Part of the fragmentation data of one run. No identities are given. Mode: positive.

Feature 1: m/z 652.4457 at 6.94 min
strong (>30%): 218.1540 435.2995 436.3027
medium (5-30%): 142.9362 219.1568 264.8416 437.3043
weak (<5%): 164.9204 176.1040 258.1867 265.2604 298.2151 434.2895 435.1846

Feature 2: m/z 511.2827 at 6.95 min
strong (>30%): 142.9379
medium (5-30%): 95.0845 123.1129 135.1161 143.9431 144.9382 160.9477 201.1598 240.2785 247.2447 256.2624 282.2420

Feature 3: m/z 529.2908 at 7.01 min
strong (>30%): 142.9386
medium (5-30%): 144.9380 160.9529 178.0921 199.1401 315.1105 511.2692

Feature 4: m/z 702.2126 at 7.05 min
strong (>30%): 223.0629 299.0618 355.0696 356.0702 359.0279
medium (5-30%): 167.0557 225.0433 285.0099 300.0630 341.0161 357.0698 360.0306 371.1018 429.0873

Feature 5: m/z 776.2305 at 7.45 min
strong (>30%): 167.0550 223.0646 285.0088 299.0601 355.0701 356.0714 359.0292 429.0865
medium (5-30%): 225.0464 281.0512 303.0203 357.0689 371.1013 373.0822

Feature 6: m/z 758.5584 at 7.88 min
strong (>30%): 184.0739
medium (5-30%): 115.0754 184.0189 185.0784 196.8729 229.1908 293.3050 360.0297 429.0870 438.3060 456.3696 549.4670 697.4753 740.6059

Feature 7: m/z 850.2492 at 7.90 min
strong (>30%): 299.0627 355.0697 371.0981
medium (5-30%): 149.0474 223.0640 225.0430 286.0137 300.0599 356.0719 357.0650 359.0288 360.0299 373.0892 429.0901

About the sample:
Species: Mus musculus
Instrument: impact
Run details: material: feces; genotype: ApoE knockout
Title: ApoE-Knockout Mice Hypoxia Antibiotics
Tags: Fecal, Mouse, Hypoxia
